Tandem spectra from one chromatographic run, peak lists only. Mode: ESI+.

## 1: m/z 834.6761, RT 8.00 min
strong (>30%): 184.073
medium (5-30%): 535.396 561.402 561.427 577.517 655.642 774.577 799.645 817.654 817.724

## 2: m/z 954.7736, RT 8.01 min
strong (>30%): 901.718 919.731
medium (5-30%): 575.499 663.490
weak (<5%): 599.496 601.523 619.466

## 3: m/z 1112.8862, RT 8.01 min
strong (>30%): 369.351 669.560 722.606
medium (5-30%): 687.570 1112.882
weak (<5%): 301.217 319.228 537.427

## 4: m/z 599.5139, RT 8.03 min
strong (>30%): 599.509
medium (5-30%): 59.063 231.101
weak (<5%): 91.052 193.161 231.118 369.345 369.366

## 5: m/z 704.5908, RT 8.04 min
strong (>30%): 369.351 370.354
medium (5-30%): 335.225 336.225 686.552 687.564
weak (<5%): 317.211 669.560

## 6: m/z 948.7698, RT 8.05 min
strong (>30%): 369.351 391.284 558.484 895.734 913.693 913.742
medium (5-30%): 597.477 631.479 877.725 931.703

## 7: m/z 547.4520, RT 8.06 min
strong (>30%): 369.354 547.453
medium (5-30%): 151.095 179.111 259.171 271.165 333.298
weak (<5%): 133.090 161.091 545.786

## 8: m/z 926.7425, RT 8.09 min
strong (>30%): 926.740
medium (5-30%): 549.488 575.505 611.467 635.466 873.695 891.701 909.723
weak (<5%): 615.494 781.639

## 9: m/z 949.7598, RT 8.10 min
strong (>30%): 219.174 820.489 876.549 932.616
medium (5-30%): 199.076 255.137 311.201 658.390 708.363 764.423

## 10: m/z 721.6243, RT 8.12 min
strong (>30%): 369.352 370.356 686.559
medium (5-30%): 317.212 318.214 536.418 704.569

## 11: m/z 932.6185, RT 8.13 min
strong (>30%): 219.175 879.740
medium (5-30%): 255.138 311.199 595.465 820.488 876.551 897.741 915.708 932.616

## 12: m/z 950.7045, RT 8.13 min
strong (>30%): 950.691
medium (5-30%): 219.173 821.492 877.554 915.706 933.613 933.712
weak (<5%): 220.179 255.137 575.505

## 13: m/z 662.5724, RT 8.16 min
strong (>30%): 341.304 627.530 645.544 662.566
medium (5-30%): 269.227 287.235 361.271
weak (<5%): 189.170 203.176 645.584

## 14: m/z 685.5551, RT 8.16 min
strong (>30%): 369.350 685.551
medium (5-30%): 317.213 341.017 342.017 356.070 429.088 430.085
weak (<5%): 355.071 535.409

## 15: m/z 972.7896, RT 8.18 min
strong (>30%): 972.784
medium (5-30%): 575.498 577.517 681.513 901.722 919.725 937.741 955.748
weak (<5%): 576.501 663.494

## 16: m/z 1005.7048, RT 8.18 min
strong (>30%): 1005.706
medium (5-30%): 219.172 255.135 311.199 820.492 876.545 932.613 988.664
weak (<5%): 423.326 952.766

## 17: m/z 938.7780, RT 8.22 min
strong (>30%): 391.285 475.415 548.503 938.768
medium (5-30%): 149.024 279.160 419.353
weak (<5%): 531.477

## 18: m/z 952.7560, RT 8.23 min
strong (>30%): 575.505 899.715 952.757
medium (5-30%): 661.481 917.723
weak (<5%): 307.208 601.518 637.486 819.657 935.737

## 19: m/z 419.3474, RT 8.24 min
strong (>30%): 107.051 149.023 149.059 167.066 419.345
medium (5-30%): 57.072 85.105 127.156 293.169 402.349

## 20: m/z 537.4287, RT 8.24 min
strong (>30%): 369.351
medium (5-30%): 147.118 243.205 282.061 504.102
weak (<5%): 175.147 203.178 219.207 281.047 478.304

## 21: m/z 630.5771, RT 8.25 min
strong (>30%): 100.113 630.572
medium (5-30%): 369.354 412.358 612.488 613.476
weak (<5%): 373.095 373.129 413.339 413.360

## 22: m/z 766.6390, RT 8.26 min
strong (>30%): 577.518 766.636
medium (5-30%): 369.353 397.383 467.368 475.377 493.377 731.606
weak (<5%): 335.222 466.360

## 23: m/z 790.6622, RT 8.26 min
strong (>30%): 790.651
medium (5-30%): 491.371 493.390 517.388 601.517 773.627
weak (<5%): 88.113 184.075 575.507 755.623

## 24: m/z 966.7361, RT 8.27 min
strong (>30%): 966.739
medium (5-30%): 575.504 931.731 949.719
weak (<5%): 577.521 601.529 675.487 693.474 913.691 931.689

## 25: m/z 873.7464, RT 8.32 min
strong (>30%): 815.699
medium (5-30%): 184.074

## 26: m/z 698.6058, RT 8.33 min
strong (>30%): 369.352 698.598
medium (5-30%): 295.225 367.341 370.354 371.354 385.345 397.382 398.387 663.561

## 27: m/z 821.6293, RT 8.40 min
strong (>30%): 821.625
medium (5-30%): 762.633
weak (<5%): 369.350 541.391 638.642 744.617 761.634 786.666 804.658 819.069

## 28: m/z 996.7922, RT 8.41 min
strong (>30%): 996.790
medium (5-30%): 603.534 961.720 979.728
weak (<5%): 601.526 655.493 671.491 679.493 936.640 943.730

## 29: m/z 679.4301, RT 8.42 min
strong (>30%): 511.242 567.307 623.367 679.427
medium (5-30%): 295.222 367.339 369.351 385.350 399.111 455.178

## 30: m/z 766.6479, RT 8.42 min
strong (>30%): 467.373 493.388 766.651
medium (5-30%): 397.382 577.517
weak (<5%): 731.599

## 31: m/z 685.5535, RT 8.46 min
strong (>30%): 317.210 369.352 685.552
medium (5-30%): 299.202
weak (<5%): 535.417

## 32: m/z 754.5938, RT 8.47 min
strong (>30%): 369.352 754.594
medium (5-30%): 719.542 736.584
weak (<5%): 161.132

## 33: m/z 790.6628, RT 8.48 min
strong (>30%): 790.661
medium (5-30%): 88.113 491.369 517.393 773.627
weak (<5%): 184.075 551.503 577.518 603.539 605.540

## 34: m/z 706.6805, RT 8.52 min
strong (>30%): 369.350 370.355 706.676
medium (5-30%): 59.062 301.212 336.226 371.356 689.576
weak (<5%): 264.266 319.228

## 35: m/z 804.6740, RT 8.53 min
strong (>30%): 787.639 804.674
medium (5-30%): 503.375 505.389 531.402 577.515
weak (<5%): 375.186 413.264 414.264 507.400

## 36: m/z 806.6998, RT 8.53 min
strong (>30%): 88.115 102.129 532.403 771.652 789.652
medium (5-30%): 369.349 507.401 533.408 577.522 746.601

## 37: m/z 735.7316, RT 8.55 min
strong (>30%): 369.351 735.730
medium (5-30%): 88.113 370.354 382.354 630.612 700.569
weak (<5%): 175.146 184.070 243.211

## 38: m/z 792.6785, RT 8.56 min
strong (>30%): 493.388 792.675
medium (5-30%): 88.113 519.402 603.532
weak (<5%): 491.371 495.404 577.517 775.638

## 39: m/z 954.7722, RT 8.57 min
strong (>30%): 577.516 954.770
medium (5-30%): 663.498 901.722 919.734
weak (<5%): 475.341 575.503 625.517 637.485 937.743

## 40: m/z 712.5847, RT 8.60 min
strong (>30%): 369.350 712.587
medium (5-30%): 383.363
weak (<5%): 677.586

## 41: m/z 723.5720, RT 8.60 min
strong (>30%): 369.351 370.355
medium (5-30%): 319.226 320.230 688.570 706.584
weak (<5%): 301.215 670.557

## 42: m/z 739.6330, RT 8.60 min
strong (>30%): 739.630
medium (5-30%): 59.063 369.350 370.354
weak (<5%): 243.210 704.572 722.588

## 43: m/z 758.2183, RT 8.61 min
strong (>30%): 758.219
medium (5-30%): 281.051 341.017 355.070 415.036 429.088 503.106
weak (<5%): 221.084 299.060 359.026

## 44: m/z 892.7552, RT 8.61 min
strong (>30%): 892.747
medium (5-30%): 563.500 575.467 615.495 733.598 857.717
weak (<5%): 491.370 601.480 839.703 875.690

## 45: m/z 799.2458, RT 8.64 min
strong (>30%): 799.246
medium (5-30%): 59.064 149.024 391.285 392.287
weak (<5%): 150.027 167.034 184.075 279.157 717.527

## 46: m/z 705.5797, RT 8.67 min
strong (>30%): 369.351 705.574
medium (5-30%): 337.237
weak (<5%): 301.214 319.225 336.222 370.356

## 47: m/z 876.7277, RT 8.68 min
strong (>30%): 603.462 876.724
medium (5-30%): 293.211 549.487 577.445 605.478 631.491 859.699
weak (<5%): 841.689

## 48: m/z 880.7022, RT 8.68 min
strong (>30%): 551.504 589.482 721.596 845.721 863.674
medium (5-30%): 277.217 575.498 583.436 607.435
weak (<5%): 877.929

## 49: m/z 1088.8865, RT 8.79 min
strong (>30%): 369.352 698.605
medium (5-30%): 370.355 645.558 663.567 681.577 697.599 1088.881
weak (<5%): 371.359 680.569

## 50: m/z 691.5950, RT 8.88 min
strong (>30%): 397.384 691.596
medium (5-30%): 243.208 295.230 369.355 370.370 520.029 631.574 674.632
weak (<5%): 370.348

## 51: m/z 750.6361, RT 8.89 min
strong (>30%): 397.382 750.632
medium (5-30%): 319.227 369.353 715.597

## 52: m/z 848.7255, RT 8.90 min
strong (>30%): 369.352 813.694
medium (5-30%): 535.471 557.459 571.474 573.490 577.517 761.574 795.679 831.694

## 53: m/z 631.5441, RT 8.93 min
strong (>30%): 369.350 631.545
medium (5-30%): 263.205 293.208
weak (<5%): 161.135 257.225

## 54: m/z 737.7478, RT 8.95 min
strong (>30%): 88.113 737.748
medium (5-30%): 383.367 384.372 632.631 650.646
weak (<5%): 264.267 614.621 702.577 720.577

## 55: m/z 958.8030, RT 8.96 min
strong (>30%): 958.801
medium (5-30%): 613.481 799.642 905.752 923.768 941.723
weak (<5%): 605.547 629.544 641.515 643.527

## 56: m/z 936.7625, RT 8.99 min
strong (>30%): 575.503 901.728 936.757
medium (5-30%): 599.503 601.518 621.488 645.487
weak (<5%): 573.487 619.474 919.729

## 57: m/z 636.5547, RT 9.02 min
strong (>30%): 473.399 529.459 545.460
medium (5-30%): 161.095 203.105 219.099 275.166 276.171 546.462 636.562

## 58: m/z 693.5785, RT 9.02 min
strong (>30%): 693.576
medium (5-30%): 307.224 325.236 369.351 370.355
weak (<5%): 370.378 383.365 658.555 658.579 676.635

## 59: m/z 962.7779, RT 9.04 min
strong (>30%): 601.518 927.740
medium (5-30%): 599.507 625.520 645.491 647.505 945.743

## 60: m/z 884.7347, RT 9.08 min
strong (>30%): 611.465 867.706 884.727
medium (5-30%): 277.216 573.486 575.502 587.466 589.482 613.481
weak (<5%): 523.473

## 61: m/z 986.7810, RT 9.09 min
strong (>30%): 625.516 951.740
medium (5-30%): 88.113 102.129 623.498 649.519 669.496 899.715 933.774 969.758

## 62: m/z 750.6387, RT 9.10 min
strong (>30%): 88.113 397.383 709.378
medium (5-30%): 369.353 701.552 715.600
weak (<5%): 319.224

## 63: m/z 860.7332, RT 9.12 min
strong (>30%): 549.485 843.706 860.728
medium (5-30%): 277.216 561.451 587.464 589.479 615.496 825.693

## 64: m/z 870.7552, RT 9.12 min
strong (>30%): 853.727 870.747
medium (5-30%): 573.486 575.503 597.487
weak (<5%): 835.711

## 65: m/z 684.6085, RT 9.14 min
strong (>30%): 439.377 467.409 684.608
medium (5-30%): 368.339 369.346 370.355 371.360 411.347 495.440 649.588

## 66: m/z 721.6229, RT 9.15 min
strong (>30%): 370.354 721.615
medium (5-30%): 59.063 369.352 704.570
weak (<5%): 317.209 335.220 336.227 686.560 686.605

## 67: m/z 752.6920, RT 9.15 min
strong (>30%): 88.113 752.688
weak (<5%): 369.355 397.381 398.386 647.653 711.371

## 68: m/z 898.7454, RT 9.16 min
strong (>30%): 881.734 898.739
medium (5-30%): 537.487 563.503 587.505 599.470 601.494 613.482 863.712
weak (<5%): 277.217

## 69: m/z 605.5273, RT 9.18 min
strong (>30%): 369.350 605.530
weak (<5%): 135.118 149.131 237.186 317.248 329.252 367.333 551.424 587.459

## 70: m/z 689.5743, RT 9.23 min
strong (>30%): 369.352 370.356 672.579

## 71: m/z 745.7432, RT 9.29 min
strong (>30%): 88.113 745.741

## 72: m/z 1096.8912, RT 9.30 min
strong (>30%): 369.351 671.574 706.611 1096.880
medium (5-30%): 303.232 367.336 391.284

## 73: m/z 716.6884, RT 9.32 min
strong (>30%): 716.691
medium (5-30%): 59.063 369.350 699.562
weak (<5%): 259.237 319.230 331.225 381.339 381.371 383.365

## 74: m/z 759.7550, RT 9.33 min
strong (>30%): 102.129 184.073 759.758
medium (5-30%): 185.078
weak (<5%): 696.580

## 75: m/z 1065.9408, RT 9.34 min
strong (>30%): 391.285 640.629
medium (5-30%): 149.024 279.158 401.195 675.664 1065.937

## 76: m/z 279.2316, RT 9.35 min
strong (>30%): 98.976 149.024 158.997 159.033
medium (5-30%): 88.114 177.008 177.044 201.046 219.054 279.233

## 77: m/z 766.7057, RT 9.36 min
strong (>30%): 88.113 102.129

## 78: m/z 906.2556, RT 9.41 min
strong (>30%): 906.256
medium (5-30%): 355.070 429.089 577.520 578.521 870.758
weak (<5%): 341.018 632.494 649.521 871.747

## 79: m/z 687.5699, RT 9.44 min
strong (>30%): 319.227 369.352 687.565
weak (<5%): 301.216

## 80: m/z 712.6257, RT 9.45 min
strong (>30%): 369.351 495.440 712.633
medium (5-30%): 365.319 439.376 467.412
weak (<5%): 343.223 370.364 384.372 663.565

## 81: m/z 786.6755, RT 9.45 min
strong (>30%): 184.073 786.668
medium (5-30%): 369.344 687.567 701.567
weak (<5%): 100.113

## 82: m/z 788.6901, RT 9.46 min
strong (>30%): 788.685
medium (5-30%): 102.129
weak (<5%): 184.073 489.382 491.410 575.502 599.501 601.521 786.125

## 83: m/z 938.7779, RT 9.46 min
strong (>30%): 577.517 903.740 921.751 938.776
medium (5-30%): 309.222 621.487 639.497 647.498 665.512
weak (<5%): 575.502

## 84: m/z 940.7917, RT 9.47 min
strong (>30%): 905.756 940.792
medium (5-30%): 577.518 603.533 623.499 649.517 923.760
weak (<5%): 578.520 579.523

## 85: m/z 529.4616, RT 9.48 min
strong (>30%): 529.463
medium (5-30%): 161.100 217.161 487.441
weak (<5%): 259.172

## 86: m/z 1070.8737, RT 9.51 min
strong (>30%): 295.227 369.353 663.570
medium (5-30%): 277.217 680.595 1070.875

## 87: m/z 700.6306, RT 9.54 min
strong (>30%): 397.383 398.386
medium (5-30%): 303.231 304.237 396.371
weak (<5%): 395.368

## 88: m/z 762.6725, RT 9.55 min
strong (>30%): 762.670
medium (5-30%): 100.113 184.073 369.352 397.384
weak (<5%): 295.227 489.392 506.494 577.518 699.608

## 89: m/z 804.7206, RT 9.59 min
strong (>30%): 804.715
medium (5-30%): 88.113 413.265 414.269
weak (<5%): 102.130 369.345 500.682 501.701 744.558 746.553

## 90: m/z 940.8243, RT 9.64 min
strong (>30%): 577.517 579.533 905.756 923.766
medium (5-30%): 603.533 613.479 621.487 629.549 641.513 667.531

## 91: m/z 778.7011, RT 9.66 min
strong (>30%): 743.622 761.632
medium (5-30%): 88.113 102.128 221.048 237.044 473.330 489.331 491.336
weak (<5%): 369.351

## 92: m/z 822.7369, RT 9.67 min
strong (>30%): 822.732
medium (5-30%): 88.112 184.073 369.353 517.717 563.486 689.634 745.622 762.538 805.493

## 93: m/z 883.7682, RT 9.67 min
strong (>30%): 883.770
medium (5-30%): 599.502
weak (<5%): 525.493 579.523 601.512 605.537 763.544 782.560 865.772 866.684

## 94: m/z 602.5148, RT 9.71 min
strong (>30%): 88.113 602.519

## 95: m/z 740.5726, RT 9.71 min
strong (>30%): 369.352 740.575
medium (5-30%): 397.382 467.407 481.428 495.439 509.459 523.471 694.558

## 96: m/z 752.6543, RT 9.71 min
strong (>30%): 88.114 297.148 353.212 567.445 623.502 679.565
medium (5-30%): 241.086 479.411 511.380 735.624

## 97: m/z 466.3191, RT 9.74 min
strong (>30%): 88.113 466.319

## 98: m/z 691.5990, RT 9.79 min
strong (>30%): 295.227 397.382 691.598
medium (5-30%): 277.217 369.350

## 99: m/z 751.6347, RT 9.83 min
strong (>30%): 88.113
medium (5-30%): 89.117 397.383 398.389 678.545 716.662 734.621
weak (<5%): 59.062 369.348

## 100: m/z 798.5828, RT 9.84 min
strong (>30%): 391.284
medium (5-30%): 149.023 167.035 279.159 798.593
weak (<5%): 261.148

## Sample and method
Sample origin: Rattus norvegicus
Run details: feeding state: Fast; genotype: high capacity runner; time: 52 weeks of diet; material: plasma; treatment: ad libitum feeding; method: reversed phase LC-QTOF
Title: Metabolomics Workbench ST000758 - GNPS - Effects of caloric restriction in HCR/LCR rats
